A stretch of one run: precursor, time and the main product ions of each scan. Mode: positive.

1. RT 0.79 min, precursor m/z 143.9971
143.9957 77
126.9723 66
126.9476 46
125.9827 81
117.9789 49
115.9555 77
104.0041 47
93.0129 7
84.9613 76
83.0190 49
81.0847 100

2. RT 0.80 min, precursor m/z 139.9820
139.9824 100
131.9784 11
130.0464 10
121.9748 8
121.0434 12
117.9701 7
116.9664 26
116.0068 12
115.9691 15
99.9585 8
98.9544 15
97.0303 10
88.0214 9
82.0257 12

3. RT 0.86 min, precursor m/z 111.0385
99.0104 51
88.0063 100
77.9992 59

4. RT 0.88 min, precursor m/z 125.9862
124.0162 88
114.0255 68
102.9722 100

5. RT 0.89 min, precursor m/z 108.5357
99.0637 36
98.9598 57
98.1082 22
97.0272 75
95.0097 93
90.0811 19
87.0013 100
86.0088 72
85.9922 43

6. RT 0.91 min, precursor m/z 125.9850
122.9932 33
109.0265 40
97.0104 45
84.9580 100

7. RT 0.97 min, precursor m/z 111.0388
109.0249 42
99.0146 100
97.9668 30
97.0297 84
88.0223 65
87.0031 74
85.8746 4
79.0194 42

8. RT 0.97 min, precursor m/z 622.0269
622.0242 100
608.9647 19
536.2402 23
529.9788 22
511.9549 24
476.0093 24
460.7393 18
413.9718 18
413.8343 21
312.0473 19
307.9589 18
271.9350 18
249.9247 20
229.9308 21

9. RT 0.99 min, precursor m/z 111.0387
106.0110 81
102.0788 8
99.0115 100
97.0301 94
96.0066 59
88.0183 74
87.0047 48

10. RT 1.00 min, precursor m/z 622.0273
622.0347 100
582.8364 29
558.0460 24
533.8401 38
512.4593 33
471.8459 26
455.9936 37
434.8679 24
413.9782 24
337.0251 27
310.9388 26
291.9353 25
267.9356 27
83.0190 28

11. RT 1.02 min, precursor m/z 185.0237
181.9558 61
180.0211 100
167.9752 74
163.1156 71
162.0092 74
143.9990 78
143.9773 74
143.9577 82
141.9590 71
139.9808 51
121.1003 87
117.9788 67
99.9644 51
97.9707 82

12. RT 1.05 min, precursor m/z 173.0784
150.0129 79
140.9516 40
135.0799 46
132.0012 74
131.9304 39
130.9844 100
128.1060 56
128.0205 85
122.0187 72
114.0892 92
112.9267 62

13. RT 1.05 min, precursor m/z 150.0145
150.0120 100
146.0290 33
139.0368 48
132.9715 39
132.0012 44
128.0183 29
116.0367 52
114.9726 51
109.0269 32

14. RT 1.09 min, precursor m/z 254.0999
239.1439 39
235.0136 29
228.0076 24
225.9409 23
219.1337 31
214.0287 31
210.0076 22
195.1371 26
186.1121 24
172.0972 100
167.0107 24
153.0009 30
86.0607 24
84.0875 29

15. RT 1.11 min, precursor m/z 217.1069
212.9509 67
197.9299 65
194.9423 67
193.0016 85
190.9549 100
184.9341 75
172.0300 98
157.0794 83
156.9785 78
128.9829 68
114.0875 68
102.0927 77
83.0841 88
81.0721 83

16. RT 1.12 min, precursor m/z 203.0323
183.9944 26
181.9612 40
163.9392 37
162.0065 47
161.9646 36
160.9729 30
158.0115 35
149.9691 33
144.9931 27
143.9991 100
130.0849 30
113.9665 33
108.9418 31
93.9741 28

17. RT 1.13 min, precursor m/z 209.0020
204.0207 56
185.9880 100
178.1252 65
177.0865 65
167.9809 40
166.9055 45
157.9922 76
154.1220 38
149.9643 59
148.9750 33
138.9830 56
125.9839 41

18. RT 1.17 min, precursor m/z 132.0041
114.1132 46
113.9651 100
111.0396 49
97.9925 35
86.0975 60

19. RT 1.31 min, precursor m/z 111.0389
106.0375 13
101.1388 25
100.0293 49
100.0122 30
99.0118 31
97.0275 66
96.0068 30
88.0202 69
87.0040 100
79.0192 40
78.0011 40

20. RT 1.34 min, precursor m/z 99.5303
97.0291 100
88.0214 74
82.9900 22
79.0159 72

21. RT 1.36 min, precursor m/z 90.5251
88.0226 100
86.0184 48
84.1113 12
79.0212 77

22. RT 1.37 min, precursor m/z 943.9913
943.9978 100
941.4929 22
902.5024 19
852.0705 19
807.8168 18
805.7105 29
735.8110 24
633.3929 22
541.4047 23
441.2510 40
393.8275 21
331.1706 21
172.0953 20
125.0329 21

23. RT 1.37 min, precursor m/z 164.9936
164.9924 50
162.0078 38
153.0552 40
142.9629 30
141.9757 81
140.9778 35
139.9843 100
125.9862 35
124.0832 29
120.0829 32
98.9750 68
96.9580 50
84.9595 46
84.9448 38

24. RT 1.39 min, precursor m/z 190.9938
190.9971 9
172.9702 9
169.9825 10
167.9781 100
166.9833 11
150.9521 9
149.9680 18
141.9782 10
139.9843 24
138.9901 12
126.9537 12
108.9523 11
98.9575 10
82.9393 9

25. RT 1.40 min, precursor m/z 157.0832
157.0812 100
139.9622 38
132.9809 36
106.9918 50
86.0664 5

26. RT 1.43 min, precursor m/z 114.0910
114.0913 100
79.9056 19

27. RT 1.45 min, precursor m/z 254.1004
254.0965 53
250.9505 46
239.1957 89
239.1523 81
228.9876 45
205.9793 50
195.0012 44
194.0501 55
172.0928 100
163.0089 67
153.9765 48
136.9559 65
113.0917 67
87.0442 75

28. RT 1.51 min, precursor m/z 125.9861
107.9750 34
84.9622 100
80.9488 65

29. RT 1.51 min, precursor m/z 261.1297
228.2333 56
222.0300 44
221.0453 100
220.9190 48
216.9915 67
209.9360 55
203.9897 42
197.0083 40
180.9947 45
178.9064 57
160.9973 42
143.9976 92
118.9159 52
113.0643 56

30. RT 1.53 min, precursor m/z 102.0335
100.0326 18
99.0978 2
98.0476 3
97.1225 2
97.0263 16
91.9804 3
91.1262 2
91.0200 6
90.1023 2
90.0174 4
88.0229 100
79.0168 46

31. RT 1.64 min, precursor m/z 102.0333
100.0819 2
100.0441 1
97.0285 35
91.0275 7
88.0225 100
84.9614 7
84.0858 7
82.0202 8
79.1114 3
79.0153 51

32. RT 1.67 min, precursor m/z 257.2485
257.2492 66
240.2391 49
240.1497 84
239.1478 65
237.2194 89
235.9747 65
218.2436 18
201.9529 85
187.1688 78
174.1015 80
157.0284 43
113.1170 23
97.0970 58
76.9092 100

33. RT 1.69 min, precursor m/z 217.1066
205.0042 87
200.9452 64
195.9154 79
194.9394 100
194.8288 36
193.0043 23
176.9302 63
169.9707 43
162.0101 60
158.1488 59
144.0655 69
143.9963 77
131.9783 56
119.0805 66

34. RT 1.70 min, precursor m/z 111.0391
99.0122 45
97.0282 27
90.0078 25
88.0248 30
87.0034 100

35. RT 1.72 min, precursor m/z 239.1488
239.1514 54
233.9234 68
228.0194 42
224.9555 47
220.9242 41
219.9530 62
216.9733 40
196.9379 58
195.1257 100
174.9890 56
161.9796 54
160.9845 49
158.0838 54
86.1021 52

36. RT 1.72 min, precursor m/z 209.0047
199.9965 30
193.0124 28
187.9990 26
186.9863 43
186.9645 38
185.9859 100
184.9906 34
176.0954 36
175.0916 32
168.0218 24
167.9780 33
166.0023 44
156.9708 29
143.9938 46

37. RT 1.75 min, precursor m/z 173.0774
155.9387 35
154.9620 44
150.0143 100
144.9592 56
144.1680 35
143.9937 52
131.9988 38
131.9325 45
126.9518 69
122.0185 28
114.0933 56
90.8983 54
87.0539 39
84.9565 48

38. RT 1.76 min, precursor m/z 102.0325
100.0299 8
99.9822 2
97.1223 4
97.0283 41
91.0216 9
90.1153 5
88.1183 4
88.0230 100
87.9560 7
80.0317 10
79.0177 45
75.9618 3

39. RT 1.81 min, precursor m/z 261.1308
261.1280 100
249.8996 26
221.0074 22
211.9397 15
209.9645 19
203.0299 22
194.1220 14
191.0649 18
189.0448 14
181.0185 18
162.0064 18
116.0068 25
101.9562 22
81.0328 19

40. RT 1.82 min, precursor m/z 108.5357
99.0106 36
97.9904 42
97.0284 100
90.9478 40
89.0072 52

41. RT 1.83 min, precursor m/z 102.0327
99.9764 14
97.0284 71
93.9028 4
88.0219 100
84.9558 27
83.9928 32
79.0211 60

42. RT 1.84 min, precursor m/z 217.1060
217.1032 91
214.9168 58
212.9515 50
210.0279 68
194.9927 63
194.9566 39
186.9294 63
180.9676 42
176.9700 53
174.9315 100
166.9877 53
159.0880 51
157.9490 59
143.9964 51

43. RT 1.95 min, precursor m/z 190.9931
190.9947 20
173.0773 17
168.9799 25
167.9759 100
154.9659 19
149.9650 22
147.0352 20
142.0017 20
139.9785 21
130.0903 20
126.9498 31
116.0690 20
105.9761 21
87.0393 18

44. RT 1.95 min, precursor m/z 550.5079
527.4945 65
527.0195 100
477.0207 70
462.9698 55
461.9821 62
450.0901 60
398.8304 55
359.0164 62
346.9295 59
286.8114 63
246.9165 58
115.9597 73
113.9665 59
87.9282 55

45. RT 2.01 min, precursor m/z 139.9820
139.9838 100
129.0395 23
129.0169 17
126.9635 26
121.9718 25
117.9647 26
117.0220 8
116.9662 63
115.9705 20
108.9357 8
98.9557 27
97.0657 18
82.0258 42
79.0212 24

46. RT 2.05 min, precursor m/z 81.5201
79.0165 100

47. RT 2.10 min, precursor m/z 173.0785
173.0814 100
159.9694 65
155.0044 45
154.9500 31
152.0409 33
150.0083 51
133.9639 41
133.0587 50
132.0013 45
131.9236 54
126.9520 50
125.9834 34
114.0896 48
87.0435 52

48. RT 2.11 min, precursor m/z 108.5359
106.0171 59
99.0127 36
98.0141 29
97.9866 34
97.0275 53
96.0069 82
95.0315 39
89.1255 15
87.0024 100
82.0148 41
77.9924 31

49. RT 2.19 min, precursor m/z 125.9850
124.0232 33
122.0495 33
115.0259 24
108.9646 34
106.9875 28
97.0773 26
84.9581 100

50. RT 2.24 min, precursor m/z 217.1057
217.1018 100
212.9537 14
211.9539 19
201.0270 16
191.0042 20
176.9355 23
172.9568 17
166.0331 26
158.0805 30
156.9933 21
142.9889 17
141.0035 17
125.1016 29
84.9557 14

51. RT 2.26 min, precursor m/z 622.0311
622.0326 100
538.9786 53
521.4818 34
504.3450 40
469.3958 42
406.8068 36
375.3669 46
347.9545 37
312.8627 38
309.9548 35
254.9314 42
229.9874 34
225.9948 34
137.0932 39

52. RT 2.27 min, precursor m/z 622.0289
622.0314 100
517.3364 27
510.4856 27
496.4692 24
489.1735 23
415.9853 22
386.8712 22
295.8858 30
292.9010 25
274.9303 22
247.9300 26
245.9367 22
228.9126 27
226.9765 27

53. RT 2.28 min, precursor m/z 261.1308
261.1308 100
249.9219 32
245.9461 22
244.8809 22
222.0033 27
209.2423 22
204.0380 28
203.0282 27
173.0984 27
162.0102 25
143.0700 29
131.0347 29
117.0049 26
116.9876 32

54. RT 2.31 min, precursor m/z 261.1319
261.1310 100
243.9486 44
242.8381 47
235.0995 38
221.0491 52
218.9701 41
217.9592 40
211.0582 62
209.0354 55
204.0296 40
203.0384 60
186.1125 51
179.8411 38
162.0089 99

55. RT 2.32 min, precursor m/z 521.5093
507.4919 100
498.4904 57
489.8896 48
484.5620 40
463.3758 40
451.1237 41
426.3849 37
420.9912 46
374.0734 40
360.9286 38
333.8748 38
331.1811 40
292.9344 39
118.0695 48

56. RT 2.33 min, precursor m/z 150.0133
150.0133 100
139.9855 59
133.9293 30
131.9996 70
131.9487 15
131.0573 45
128.0093 64
127.0125 53
122.0143 41
89.0615 51

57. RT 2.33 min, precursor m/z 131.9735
131.9749 43
129.8310 40
113.9633 100
105.0733 56
86.0979 40

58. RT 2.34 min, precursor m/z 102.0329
102.0322 5
100.0355 9
100.0079 2
99.1052 3
97.0260 33
91.0281 6
91.0006 6
90.9020 4
88.0939 8
88.0222 100
85.0233 8
84.9631 7
84.0545 4
79.0164 37

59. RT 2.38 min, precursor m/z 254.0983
250.9493 59
250.0179 49
239.1522 54
232.0080 54
229.9171 51
213.0169 64
212.0054 57
195.1336 52
195.0669 47
191.0009 48
181.9605 100
177.0249 62
176.1108 64
172.0987 86

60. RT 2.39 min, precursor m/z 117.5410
115.0339 100
103.9549 67
80.9518 68

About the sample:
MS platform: maXis
Study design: Skin swabs from Hadza people and from chimpanzees, plus environmental items such as repellents, were profiled by untargeted LC-MS/MS. The design compares skin of different body sites and species against control blanks.
Run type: blank
Method: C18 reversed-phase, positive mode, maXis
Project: Skin of the Hadza - C18-LC-MS/MS Positive Polarity
MassIVE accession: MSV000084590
